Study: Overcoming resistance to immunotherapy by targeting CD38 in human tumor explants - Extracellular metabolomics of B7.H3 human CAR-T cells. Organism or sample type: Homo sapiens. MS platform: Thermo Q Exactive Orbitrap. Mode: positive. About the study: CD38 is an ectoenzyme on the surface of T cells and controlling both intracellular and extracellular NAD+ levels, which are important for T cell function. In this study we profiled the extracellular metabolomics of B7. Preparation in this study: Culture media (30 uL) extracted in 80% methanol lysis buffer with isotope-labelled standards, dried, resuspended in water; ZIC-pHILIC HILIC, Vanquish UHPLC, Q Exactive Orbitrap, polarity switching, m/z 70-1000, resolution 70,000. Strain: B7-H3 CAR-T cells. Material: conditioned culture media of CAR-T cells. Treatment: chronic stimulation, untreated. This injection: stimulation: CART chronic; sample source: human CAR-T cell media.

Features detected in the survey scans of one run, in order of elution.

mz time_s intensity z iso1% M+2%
74.024 415 1.0e6 - - -
333.090 415 5.8e5 - - -
146.981 415 5.2e5 - - -
162.113 418 7.3e5 - - -
107.967 418 5.5e5 - - -
214.083 418 5.3e5 - - -
687.215 418 3.2e5 1 43 -
275.110 418 2.8e5 - - -
182.093 418 2.7e5 - - -
84.081 418 2.7e5 - - -
158.118 419 1.7e6 1 9 -
165.051 419 1.6e6 1 5 16
291.640 419 1.4e6 2 21 -
219.098 419 1.0e6 - - -
258.991 419 5.8e5 - - -
116.107 419 5.4e5 - - -
129.102 419 4.0e5 - - -
413.142 419 4.0e5 - - -
142.134 419 3.0e5 - - -
206.078 419 2.6e5 - - -
367.150 420 2.6e6 1 20 -
227.103 420 9.7e5 1 18 -
201.040 420 7.9e5 1 10 31
328.160 420 4.7e5 - - -
181.029 420 3.4e5 - - -
287.087 420 3.3e5 - - -
198.113 420 3.2e5 - - -
125.107 420 2.5e5 - - -
216.123 421 1.2e6 - - -
325.038 421 8.9e5 - - -
241.080 421 5.8e5 - - -
181.053 421 5.4e5 - - -
201.074 421 4.8e5 - - -
349.140 421 3.2e5 - - -
196.004 421 2.4e5 - - -
344.070 421 2.3e5 - - -
302.121 422 2.2e6 1 11 -
244.118 422 1.4e6 - - -
303.056 422 8.9e5 - - -
144.102 422 8.2e5 - - -
261.121 422 6.6e5 - - -
384.113 422 5.8e5 - - -
331.064 422 5.7e5 - - -
234.134 422 5.4e5 - - -
341.083 422 5.1e5 - - -
432.087 422 3.7e5 - - -
215.041 422 3.7e5 - - -
307.115 422 3.5e5 - - -
247.093 422 2.9e5 - - -
383.117 422 2.3e5 - - -
141.066 423 2.4e6 - - -
198.076 423 1.6e6 - - -
410.105 423 1.2e6 1 27 -
123.055 423 1.1e6 - - -
311.146 423 7.8e5 - - -
211.069 423 7.2e5 - - -
180.066 423 7.0e5 - - -
152.032 423 6.8e5 - - -
242.113 423 5.3e5 - - -
253.067 423 5.3e5 - - -
539.148 423 4.9e5 - - -
322.088 423 3.4e5 - - -
254.101 423 2.6e5 - - -
306.136 423 2.4e5 - - -
171.077 425 1.1e6 - - -
136.043 425 1.1e6 - - -
144.066 425 1.1e6 - - -
198.088 425 1.0e6 - - -
259.093 425 9.8e5 - - -
169.058 425 9.1e5 - - -
289.090 425 8.6e5 - - -
231.111 425 6.5e5 - - -
272.135 425 5.2e5 - - -
201.087 425 5.2e5 - - -
118.051 425 4.6e5 - - -
347.091 425 4.4e5 - - -
126.055 425 4.4e5 - - -
369.112 425 4.0e5 - - -
161.092 425 3.7e5 - - -
284.134 425 3.3e5 - - -
266.102 425 2.9e5 - - -
188.092 425 2.7e5 - - -
170.151 425 2.6e5 - - -
213.087 425 2.5e5 - - -
180.087 425 2.3e5 - - -
295.129 426 1.5e6 1 14 -
129.066 426 1.4e6 - - -
84.044 426 1.2e6 - - -
147.077 426 1.2e6 - - -
355.055 426 5.7e5 - - -
170.083 426 5.4e5 - - -
286.033 426 5.2e5 - - -
154.050 426 4.7e5 - - -
155.082 426 4.7e5 - - -
353.118 426 4.6e5 - - -
184.072 426 4.5e5 - - -
192.033 426 4.4e5 - - -
258.108 426 4.3e5 - - -
192.087 426 3.6e5 - - -
260.124 426 3.5e5 - - -
110.071 426 3.4e5 - - -
172.061 426 2.4e5 - - -
159.077 426 2.4e5 - - -
189.087 426 2.3e5 - - -
118.081 427 2.7e6 - - -
143.082 427 1.4e6 - - -
109.076 427 1.1e6 - - -
118.080 427 9.2e5 - - -
126.103 427 7.3e5 - - -
344.134 427 5.6e5 - - -
162.076 427 5.1e5 - - -
227.114 427 4.7e5 - - -
118.100 427 4.7e5 - - -
146.081 427 4.3e5 - - -
96.068 427 3.3e5 - - -
354.103 427 3.2e5 - - -
174.087 427 2.8e5 - - -
171.090 428 2.2e6 - - -
163.042 428 1.8e6 - - -
395.097 428 1.7e6 - - -
118.092 428 1.7e6 - - -
157.061 428 1.4e6 - - -
118.052 428 1.2e6 - - -
125.071 428 1.0e6 - - -
192.075 428 7.5e5 - - -
397.093 428 4.9e5 - - -
132.066 428 3.4e5 - - -
607.101 428 2.5e5 - - -
152.082 428 2.3e5 - - -
398.141 428 2.3e5 - - -
180.069 429 2.0e6 - - -
283.117 429 1.1e6 1 17 -
118.095 429 4.8e5 - - -
236.998 429 4.5e5 - - -
216.098 429 3.7e5 - - -
184.044 429 3.3e5 - - -
356.218 430 9.3e5 1 23 -
343.091 430 6.8e5 - - -
145.097 430 4.3e5 - - -
159.113 431 2.3e6 - - -
96.081 431 2.0e6 - - -
402.212 431 1.1e6 1 30 -
123.097 431 9.1e5 - - -
81.045 431 7.9e5 - - -
80.050 431 5.0e5 - - -
267.039 431 2.3e5 - - -
267.123 433 1.1e6 1 19 -
217.082 433 7.7e5 - - -
285.133 433 3.1e5 - - -
242.102 434 1.2e6 - - -
118.093 434 1.1e6 - - -
214.108 434 5.1e5 - - -
119.093 434 4.4e5 - - -
162.050 434 2.9e5 - - -
205.082 434 2.7e5 - - -
199.072 434 2.4e5 - - -
245.125 435 2.8e6 - - -
156.102 435 2.6e6 1 11 -
245.150 435 1.6e6 - - -
300.105 435 1.4e6 - - -
170.118 435 1.4e6 - - -
232.118 435 9.9e5 - - -
382.097 435 9.3e5 - - -
100.076 435 3.3e5 - - -
400.196 435 2.9e5 - - -
400.244 435 2.8e5 - - -
127.050 436 1.7e6 - - -
194.048 436 8.5e5 - - -
304.120 436 3.5e5 - - -
145.061 437 3.0e5 - - -
187.225 438 5.1e5 - - -
134.081 438 2.9e5 - - -
71.069 439 2.3e6 - - -
187.108 439 3.5e5 - - -
231.134 441 9.1e5 - - -
138.053 441 6.5e5 - - -
116.105 442 2.8e6 - - -
75.076 442 2.7e6 - - -
157.097 442 2.4e6 - - -
231.077 442 6.1e5 - - -
121.081 443 2.7e6 - - -
116.077 443 2.6e6 - - -
160.035 443 1.4e6 - - -
327.158 443 9.9e5 - - -
186.088 443 5.9e5 - - -
368.167 443 4.9e5 - - -
71.073 443 2.4e5 - - -
241.155 444 2.6e6 1 18 -
116.103 444 1.3e6 - - -
116.057 444 1.2e6 - - -
310.113 444 6.8e5 - - -
381.137 444 5.2e5 - - -
91.736 444 2.3e5 - - -
116.081 445 9.0e5 - - -
160.097 445 6.4e5 - - -
221.092 445 5.9e5 - - -
116.044 445 5.0e5 - - -
121.088 445 4.9e5 - - -
116.085 446 1.9e6 - - -
332.096 446 4.3e5 - - -
116.079 448 1.9e6 - - -
116.062 448 1.5e6 - - -
159.096 448 9.1e5 - - -
310.176 448 3.4e5 - - -
116.079 449 2.0e6 - - -
354.202 449 5.5e5 - - -
378.140 450 1.7e6 - - -
184.061 450 8.4e5 - - -
123.041 451 6.5e5 - - -
257.125 452 8.5e5 - - -
116.086 452 7.0e5 - - -
211.105 452 4.0e5 - - -
300.646 452 2.9e5 - - -
225.098 452 2.6e5 - - -
200.201 453 3.5e5 - - -
126.092 453 3.1e5 - - -
117.068 454 2.4e6 - - -
72.081 454 1.3e6 - - -
206.081 454 7.5e5 - - -
165.047 454 5.8e5 - - -
269.075 454 5.1e5 - - -
382.090 454 2.6e5 - - -
277.089 454 2.4e5 - - -
285.058 456 1.2e6 - - -
237.196 456 4.5e5 - - -
613.085 456 4.3e5 - - -
137.073 456 4.3e5 - - -
113.035 456 4.0e5 - - -
265.081 456 3.8e5 - - -
416.095 456 3.5e5 - - -
631.049 456 3.2e5 - - -
333.170 456 3.1e5 - - -
597.113 457 2.5e6 1 25 15
191.105 457 2.2e6 - - -
137.060 457 1.7e6 - - -
226.045 457 1.5e6 - - -
156.074 457 1.4e6 - - -
256.093 457 1.0e6 - - -
184.072 457 7.0e5 - - -
103.054 457 5.7e5 - - -
289.072 457 4.3e5 - - -
112.112 457 4.3e5 - - -
619.093 457 3.2e5 - - -
144.081 457 3.0e5 - - -
227.055 457 3.0e5 - - -
130.068 458 2.3e6 - - -
183.079 458 1.6e6 - - -
164.071 458 8.4e5 - - -
95.049 458 7.6e5 - - -
173.082 458 5.3e5 - - -
160.076 458 4.7e5 - - -
260.059 458 4.1e5 - - -
288.203 458 4.0e5 - - -
109.065 458 3.3e5 - - -
219.134 458 3.1e5 - - -
207.124 458 3.0e5 - - -
173.137 458 2.8e5 - - -
124.039 458 2.6e5 - - -
674.306 458 2.6e5 - - -
194.113 458 2.5e5 - - -
444.150 459 2.4e6 1 22 -
127.076 459 1.6e6 - - -
366.116 459 1.3e6 1 14 -
223.108 459 1.2e6 1 12 -
91.054 459 1.1e6 - - -
115.039 459 1.1e6 - - -
182.068 459 7.7e5 - - -
182.014 459 6.9e5 - - -
182.145 459 6.2e5 - - -
188.071 459 5.6e5 - - -
262.129 459 4.5e5 - - -
204.063 459 3.3e5 - - -
77.039 459 3.3e5 - - -
301.032 459 3.0e5 - - -
136.040 459 2.9e5 - - -
429.101 459 2.8e5 - - -
160.108 459 2.7e5 - - -
228.098 459 2.4e5 - - -
165.066 459 2.4e5 - - -
126.103 460 1.3e6 - - -
171.090 460 9.1e5 - - -
107.049 460 7.6e5 - - -
109.076 460 4.0e5 - - -
286.103 460 3.8e5 - - -
125.090 460 2.8e5 - - -
173.129 460 2.8e5 - - -
213.094 460 2.6e5 - - -
144.096 461 4.4e5 - - -
335.106 461 3.7e5 - - -
160.043 461 3.3e5 - - -
172.060 461 2.9e5 - - -
133.061 463 2.2e6 - - -
182.091 463 1.9e6 - - -
194.085 463 1.1e6 - - -
100.076 463 8.3e5 - - -
367.050 463 5.7e5 - - -
420.213 463 3.8e5 - - -
261.061 463 2.9e5 - - -
180.069 463 2.7e5 - - -
114.092 464 2.2e6 - - -
190.108 464 2.0e6 1 19 -
88.076 464 1.2e6 - - -
182.093 464 9.5e5 - - -
187.144 464 6.3e5 - - -
109.101 464 4.5e5 - - -
172.097 464 4.0e5 - - -
230.066 464 2.4e5 - - -
346.139 465 8.0e5 - - -
247.129 465 4.8e5 - - -
142.134 465 3.4e5 - - -
273.090 465 2.8e5 - - -
221.113 465 2.5e5 - - -
115.050 466 2.1e6 - - -
162.104 466 1.3e6 - - -
90.055 466 8.7e5 - - -
123.055 466 5.4e5 - - -
155.107 466 4.9e5 - - -
189.087 466 3.9e5 - - -
268.093 466 3.1e5 - - -
281.113 466 2.5e5 - - -
144.982 467 1.3e6 - - -
170.129 467 1.1e6 - - -
123.041 467 8.6e5 - - -
273.108 467 8.3e5 - - -
152.047 467 6.9e5 - - -
146.980 467 6.8e5 - - -
162.103 467 6.8e5 - - -
168.138 467 5.0e5 - - -
102.091 467 4.5e5 - - -
152.071 467 2.4e5 - - -
161.092 468 2.3e6 1 11 -
144.066 468 1.3e6 - - -
228.196 468 9.8e5 - - -
162.169 468 4.1e5 - - -
187.071 468 3.2e5 - - -
217.155 468 2.6e5 - - -
290.269 468 2.5e5 - - -
146.154 468 2.4e5 - - -
148.043 469 2.7e6 - - -
219.098 469 1.7e6 - - -
327.127 469 1.3e6 - - -
236.014 469 9.4e5 - - -
161.137 469 5.3e5 - - -
202.180 469 4.4e5 - - -
217.082 469 4.4e5 - - -
354.103 469 3.5e5 - - -
312.111 469 3.1e5 - - -
172.133 471 2.1e6 - - -
163.110 471 1.1e6 - - -
204.160 471 6.3e5 - - -
206.102 471 5.8e5 - - -
128.954 471 3.1e5 - - -
153.041 471 2.9e5 - - -
156.029 471 2.7e5 - - -
103.039 471 2.3e5 - - -
206.045 472 4.0e5 - - -
257.150 472 3.5e5 - - -
308.113 472 3.2e5 - - -
211.144 472 2.3e5 - - -
198.076 473 1.1e6 - - -
162.167 473 6.1e5 - - -
717.823 473 5.0e5 - - -
162.124 473 4.1e5 - - -
233.113 473 3.3e5 - - -
211.021 473 2.7e5 - - -
224.059 473 2.3e5 - - -
162.118 474 1.3e6 - - -
251.075 474 1.1e6 - - -
257.027 474 6.6e5 - - -
212.067 474 4.0e5 - - -
260.197 474 3.7e5 - - -
550.195 475 1.0e6 1 26 -
229.093 475 8.0e5 - - -
391.182 475 7.5e5 - - -
89.035 475 7.4e5 - - -
350.162 475 7.0e5 - - -
226.180 475 3.0e5 - - -
349.165 475 2.3e5 - - -
175.118 476 1.1e6 - - -
385.004 476 6.0e5 - - -
379.121 476 5.1e5 - - -
267.049 476 2.9e5 - - -
270.145 476 2.4e5 - - -
155.043 478 9.3e5 - - -
205.097 478 3.1e5 - - -
277.089 479 9.7e5 - - -
263.124 479 5.5e5 - - -
573.054 479 4.7e5 - - -
718.324 479 3.7e5 - - -
306.030 479 3.2e5 - - -
429.058 479 3.1e5 - - -
261.145 479 2.8e5 - - -
579.152 480 2.2e6 1 27 7
250.051 480 9.4e5 - - -
244.079 480 9.1e5 - - -
469.080 480 8.3e5 1 21 -
216.098 480 4.6e5 - - -
115.087 480 4.3e5 - - -
601.134 480 4.1e5 - - -
186.076 480 3.9e5 - - -
